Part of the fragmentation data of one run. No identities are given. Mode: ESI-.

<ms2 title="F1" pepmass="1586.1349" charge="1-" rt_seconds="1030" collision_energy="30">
<x>279.2327 281.2485 255.2327 768.5536 742.5381 91.8078 168.0430 224.0690 280.2367 743.5383</x>
<rel_int>100 48 25 19 18 5 4 3 3 3</rel_int>
</ms2>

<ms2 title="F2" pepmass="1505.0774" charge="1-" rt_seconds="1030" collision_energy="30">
<x>281.2485 255.2328 747.5190 152.9957 91.8102 1264.2147 91.8052 281.2795 1079.7295 705.7692 1026.2238 1217.3270 749.2249 148.6920 372.5474 235.3027 120.5770 97.3164</x>
<rel_int>100 35 28 10 3 3 3 3 3 3 3 3 3 2 2 2 2 2</rel_int>
</ms2>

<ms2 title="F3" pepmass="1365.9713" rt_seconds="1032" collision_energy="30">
<x>1218.3644 315.2949 110.0788 241.2781 209.8261 80.0695 72.0244 50.0478</x>
<rel_int>100 84 71 71 70 58 50 49</rel_int>
</ms2>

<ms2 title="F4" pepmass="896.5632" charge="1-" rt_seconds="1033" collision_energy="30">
<x>112.9856 279.2332 281.2477</x>
<rel_int>100 2 2</rel_int>
</ms2>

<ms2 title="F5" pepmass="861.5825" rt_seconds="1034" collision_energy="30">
<x>283.2641 279.2328 241.0117 152.9957 78.9589 223.0009 419.2570 581.3090 96.9695 297.0379 259.0214 281.2489 577.2768 599.3182 315.0494 280.2363</x>
<rel_int>100 97 58 25 24 14 13 10 7 6 5 3 2 2 2 2</rel_int>
</ms2>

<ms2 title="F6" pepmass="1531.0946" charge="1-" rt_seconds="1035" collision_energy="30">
<x>281.2486 282.2513 255.2327 747.5146 91.8071 152.9952 748.5171 610.8509 1344.2355 758.7556 1479.5703 401.8037 952.1161 564.4891 329.5521 78.9587 181.2785 243.7712 190.7508 88.9958 77.7609 82.4851 80.0667 83.4571 61.2602 56.8448</x>
<rel_int>100 26 25 20 12 9 8 7 7 6 6 6 6 6 6 5 5 5 5 5 5 4 4 4 4 4</rel_int>
</ms2>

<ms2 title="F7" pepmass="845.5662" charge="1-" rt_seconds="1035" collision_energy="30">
<x>61.9880 281.2495 279.2316 568.1942 261.9433 423.2885 662.1863 193.8839 327.3076 470.0738 505.2904 129.0379 290.9209 265.0382 96.9604 61.0842</x>
<rel_int>100 5 3 3 3 3 3 3 3 3 3 3 2 2 2 2</rel_int>
</ms2>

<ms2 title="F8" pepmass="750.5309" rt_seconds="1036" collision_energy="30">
<x>690.5633 168.0430 78.9589 689.5608 282.2516 281.2484 283.2543 256.2352 169.0466 750.5276 255.2336 284.2589</x>
<rel_int>100 83 72 30 12 11 8 8 7 7 7 2</rel_int>
</ms2>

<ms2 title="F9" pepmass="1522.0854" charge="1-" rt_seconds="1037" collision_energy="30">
<x>303.2326 255.2329 738.5027 304.2358 739.5151 91.8104 140.0115 91.8051 256.2363 259.2425 452.2832 300.0132 281.2491 769.2181 453.1510 82.6514 191.7510 767.3755 92.4164 154.0540 140.2511 372.3138 120.1036 106.2828 66.8218</x>
<rel_int>100 77 36 31 13 12 10 10 9 8 8 7 7 7 6 6 6 6 6 6 6 6 5 5 5</rel_int>
</ms2>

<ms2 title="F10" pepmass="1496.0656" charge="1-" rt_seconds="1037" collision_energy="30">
<x>303.2327 255.2327 738.5001 703.7722 487.7231 324.0466 344.9919 372.1917 167.1980 217.9816 140.0119</x>
<rel_int>100 60 27 9 7 7 6 6 6 6 6</rel_int>
</ms2>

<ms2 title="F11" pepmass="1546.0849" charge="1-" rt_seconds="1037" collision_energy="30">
<x>91.8077 303.2318 255.2330 283.2431 327.2323 281.2487 715.2903 328.2356 1466.7207 209.1040 409.2612 351.7427 140.6803 95.9025 52.1590 69.6442 64.4578</x>
<rel_int>100 99 53 37 37 37 30 29 29 27 25 24 22 21 20 20 19</rel_int>
</ms2>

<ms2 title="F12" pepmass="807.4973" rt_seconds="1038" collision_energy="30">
<x>303.2337 255.2328 304.2366 739.5089 256.2372 78.9590 774.2106 385.0375 117.0006 57.0035</x>
<rel_int>100 89 79 75 40 11 8 8 7 6</rel_int>
</ms2>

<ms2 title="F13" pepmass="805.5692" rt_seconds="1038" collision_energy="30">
<x>280.2361 279.2326 255.2330 281.2398 256.2366 745.5516 303.2328 257.2395 744.5480 282.2424 78.9588 168.0427 785.1780 442.0870 258.2432 750.2071 782.4109 650.5909 220.8234 250.9557 189.9712 97.0526 66.8836 265.0428 52.0425</x>
<rel_int>100 83 78 61 46 43 42 18 16 9 7 6 6 5 5 5 5 5 4 4 4 4 4 3 3</rel_int>
</ms2>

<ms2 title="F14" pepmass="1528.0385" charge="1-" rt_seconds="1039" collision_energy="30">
<x>281.2486 152.9956 303.2341 283.2646 91.8079 78.9588 841.8375 1417.6486 570.5443 291.9828 112.3903 88.4557 164.3803 58.6030 66.9448 65.8005 81.8735 94.0811 53.1568 63.5105 57.7899 56.1369</x>
<rel_int>100 99 99 97 53 32 30 28 27 26 24 23 23 22 21 21 21 20 20 19 18 18</rel_int>
</ms2>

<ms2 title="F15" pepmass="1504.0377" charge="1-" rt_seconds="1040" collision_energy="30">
<x>303.2325 255.2325 281.2482 91.8083 764.5112 738.4995 1494.4645 970.2531 1476.8265 259.2436 140.0118 1092.5627 506.6101 370.2435 305.2793 163.6875 506.3389 112.0776 284.8055 97.4271 199.8246 90.0788 66.5907 56.6514 51.1575 52.0080 63.7772</x>
<rel_int>100 41 38 25 19 12 8 7 7 7 7 6 6 6 6 6 5 5 5 5 5 5 5 4 4 4 4</rel_int>
</ms2>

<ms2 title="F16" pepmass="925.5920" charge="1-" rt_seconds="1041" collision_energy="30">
<x>303.2334 255.2333 738.5119 259.2432 78.9589 695.8336 550.2947 679.2728 190.8976 136.1553</x>
<rel_int>100 60 40 10 7 7 7 6 6 5</rel_int>
</ms2>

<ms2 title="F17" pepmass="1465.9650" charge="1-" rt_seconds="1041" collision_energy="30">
<x>1071.2999 75.0469 153.2765 129.2555 238.2569 164.6389 98.1512 140.3884 98.3182 55.6751 82.7667 60.3142 62.2946 50.5478 56.4428 62.1319</x>
<rel_int>100 82 81 73 73 73 72 71 67 65 65 64 58 58 56 55</rel_int>
</ms2>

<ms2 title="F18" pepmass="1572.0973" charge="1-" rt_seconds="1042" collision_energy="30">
<x>303.2332 281.2483 255.2337 91.8059 609.4661 283.2650 907.8270 91.8105 814.9135 639.8602 376.0750 82.9345 242.7451 81.5249 113.1765 56.9481</x>
<rel_int>100 59 50 23 15 15 15 14 13 13 12 12 11 11 10 9</rel_int>
</ms2>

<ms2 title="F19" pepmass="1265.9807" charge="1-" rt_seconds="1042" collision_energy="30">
<x>339.2373 221.8184 632.2300 460.4793 734.4857 511.5101 65.9736 118.0181 143.0792 94.8916</x>
<rel_int>100 95 94 85 82 80 79 78 73 68</rel_int>
</ms2>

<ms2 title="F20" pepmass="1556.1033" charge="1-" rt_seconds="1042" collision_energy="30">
<x>303.2333 281.2487 255.2317 765.5212 208.3298 101.2727 99.2083 118.3093 59.6913 68.3185</x>
<rel_int>100 92 36 24 21 18 17 17 17 17</rel_int>
</ms2>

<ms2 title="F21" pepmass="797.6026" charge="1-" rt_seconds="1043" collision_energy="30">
<x>288.2924 241.2170 737.5834 303.2332 283.2638 168.0424 466.2940 152.9958</x>
<rel_int>100 38 23 12 10 4 4 4</rel_int>
</ms2>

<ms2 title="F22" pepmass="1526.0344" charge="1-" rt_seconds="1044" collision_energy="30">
<x>283.2636 152.9961 279.2333 419.2568 78.9589 699.4930 303.2334 802.7698 317.6915 238.9801 148.2042 153.6430 110.6204 215.9370 232.9584 116.6356 62.8995 54.2996</x>
<rel_int>100 67 59 39 38 17 14 11 10 8 8 8 8 8 7 7 7 6</rel_int>
</ms2>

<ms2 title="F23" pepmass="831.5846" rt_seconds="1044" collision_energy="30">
<x>280.2365 281.2484 771.5634 303.2319 279.2323 305.2507 306.2512 282.2516 307.2556 255.2321 256.2361 770.5546 283.2549 308.2571 224.0688 78.9589 257.2393 172.9408 294.3013</x>
<rel_int>100 93 70 67 65 60 58 57 49 39 38 37 32 13 10 9 9 8 8</rel_int>
</ms2>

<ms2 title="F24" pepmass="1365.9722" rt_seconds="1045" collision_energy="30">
<x>488.9344 429.2558 165.8335 414.2990 190.1826 99.0805 154.1388</x>
<rel_int>100 91 89 83 79 72 71</rel_int>
</ms2>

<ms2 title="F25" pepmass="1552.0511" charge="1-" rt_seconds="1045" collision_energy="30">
<x>283.2650 152.9958 699.4940 279.2319 786.5299 303.2312 78.9590 578.0692 419.2562 156.3081 88.0623 158.2076 462.6264 624.4991 76.3638 83.0998 80.7477 61.2434 69.8238</x>
<rel_int>100 46 26 16 14 11 10 9 8 8 8 8 7 7 6 6 6 6 6</rel_int>
</ms2>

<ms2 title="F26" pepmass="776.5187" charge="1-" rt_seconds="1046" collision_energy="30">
<x>269.2485 327.2329 253.2167 255.2323 283.2430 308.2672 716.5200 78.9587 196.0369 140.0117 466.2929 309.2732 281.2483 302.0814 307.2628 229.1957 256.2377 709.8152 59.0133 201.1622 220.2554 189.8299</x>
<rel_int>100 61 42 39 23 14 9 8 7 7 7 7 6 5 5 5 4 4 4 4 4 4</rel_int>
</ms2>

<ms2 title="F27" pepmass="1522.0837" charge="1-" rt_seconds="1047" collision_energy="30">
<x>303.2325 255.2331 91.8074 281.2474 304.2366 738.4990 140.0116 952.7483 739.5088 765.5201 1372.8361 539.3040 122.3542 232.2289 117.8119 92.7080 69.8014 54.1858</x>
<rel_int>100 64 24 24 24 12 9 8 8 7 7 7 6 6 6 5 5 5</rel_int>
</ms2>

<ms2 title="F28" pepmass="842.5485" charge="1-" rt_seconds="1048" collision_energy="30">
<x>329.2462 255.2329 792.5468 271.7027 711.3203 780.5013 168.0435 269.2506 290.9169 553.7464 355.7166 244.0876 137.9901</x>
<rel_int>100 89 53 19 16 16 15 15 15 14 14 14 13</rel_int>
</ms2>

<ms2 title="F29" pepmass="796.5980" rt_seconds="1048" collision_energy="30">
<x>288.2921 287.2861 241.2172 737.5806 736.5735 168.0432 78.9588 466.2910 303.2339 331.0911 236.2177 88.1096 441.2565</x>
<rel_int>100 64 61 20 14 4 4 4 3 3 2 2 2</rel_int>
</ms2>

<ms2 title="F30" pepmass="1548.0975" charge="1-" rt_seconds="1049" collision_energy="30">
<x>303.2330 281.2485 764.5236 91.8077 255.2322 329.2470 304.2345 259.2427 140.0122 478.2943 78.9592 1072.0076 399.2838 765.5227 470.2115 910.9659 267.7650 732.4871 79.5618 217.6798</x>
<rel_int>100 66 38 10 10 8 5 4 4 4 4 4 3 3 3 2 2 2 2 2</rel_int>
</ms2>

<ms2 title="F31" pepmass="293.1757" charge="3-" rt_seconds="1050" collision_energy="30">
<x>236.1051 221.1542 293.1757 220.1469 193.1599 249.1852 233.0081 91.8066 192.1156 634.6320 162.5417 774.1544 169.3990 180.3370 253.0432 352.0044 65.1488 79.9509 65.1526</x>
<rel_int>100 80 35 33 23 12 10 4 4 3 3 3 3 3 3 2 2 2 2</rel_int>
</ms2>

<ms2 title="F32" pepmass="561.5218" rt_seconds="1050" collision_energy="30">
<x>515.5174 266.2484 536.7100 289.0635 349.0558 506.1753 185.8002</x>
<rel_int>100 68 57 56 53 47 41</rel_int>
</ms2>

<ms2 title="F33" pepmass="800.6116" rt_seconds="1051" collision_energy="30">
<x>303.2328 289.2965 288.2926 242.2199 290.3006 750.5458 152.9955 78.9589 309.2800 281.2480 740.5889 241.2165 785.9916 174.9311 786.1451 285.1967 238.2562 283.2606 51.0604</x>
<rel_int>100 66 58 45 26 23 22 21 20 17 16 16 14 12 12 12 12 11 10</rel_int>
</ms2>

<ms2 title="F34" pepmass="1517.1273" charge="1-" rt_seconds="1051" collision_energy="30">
<x>303.2338 91.8064 281.2484 715.1088 1346.8137 876.0933 78.9580 135.3623 90.5269 65.7147 60.4489</x>
<rel_int>100 74 47 30 27 27 22 21 19 18 17</rel_int>
</ms2>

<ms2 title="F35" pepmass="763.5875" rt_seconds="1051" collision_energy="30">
<x>303.2328 281.2484 259.2430 140.0117 255.2327 78.9589 478.2937 196.0381 329.2487 59.0134 703.5621 205.1955</x>
<rel_int>100 75 9 9 9 8 7 7 5 4 3 2</rel_int>
</ms2>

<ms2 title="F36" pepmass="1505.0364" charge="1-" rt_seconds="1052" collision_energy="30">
<x>303.2324 255.2323 91.8063 837.7753 1233.8486 739.4991 1383.4552 281.2481 692.4169 240.8639 269.0619 178.2152 132.0008 217.9579 139.1939 91.8112 72.0814 67.3076 58.4965 69.9906 53.9663 53.9573 53.7179</x>
<rel_int>100 83 52 23 22 21 21 21 19 19 18 17 17 17 16 16 16 15 14 14 13 13 12</rel_int>
</ms2>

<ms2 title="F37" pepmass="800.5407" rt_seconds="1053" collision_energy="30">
<x>303.2329 289.2962 288.2924 290.2994 750.5463 283.2647 242.2205 309.2807 241.2183 307.2662 279.2332 353.1734 362.2686 152.9962 257.9689 78.9587</x>
<rel_int>100 43 40 16 14 13 13 11 10 8 8 8 7 7 7 6</rel_int>
</ms2>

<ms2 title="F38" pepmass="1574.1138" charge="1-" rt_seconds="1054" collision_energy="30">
<x>303.2317 281.2487 91.8066 662.3674 1414.6261 258.6585 441.6618 860.4587 916.7231 347.2800 240.8910 176.0513 105.7706 97.8734 67.6493</x>
<rel_int>100 79 71 27 27 22 21 20 19 19 18 17 16 16 15</rel_int>
</ms2>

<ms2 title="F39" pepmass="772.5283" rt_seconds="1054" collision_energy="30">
<x>279.2328 283.2642 329.2493 152.9958 307.2644 78.9589 772.5207 281.2477 171.0062 283.2338 279.2639</x>
<rel_int>100 45 11 9 6 6 3 3 3 2 2</rel_int>
</ms2>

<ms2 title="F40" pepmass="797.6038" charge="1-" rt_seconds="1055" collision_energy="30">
<x>288.2924 241.2170 737.5828 168.0427 466.2919 287.2863</x>
<rel_int>100 33 25 3 3 2</rel_int>
</ms2>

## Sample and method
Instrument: Thermo Q Exactive Orbitrap
Study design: Heart lipidomics of wild type and CHCHD10 S55L heterozygous knock-in mice fed a control or high fat diet from in utero until 75 days. The study tests how high fat diet alters the heart lipid profile in mutant versus wild type mice.
Run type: pooled QC
Method: negative mode
This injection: treatment: Control Diet; genotype: CHCHD10 S55L Het; sample source: Heart
Title: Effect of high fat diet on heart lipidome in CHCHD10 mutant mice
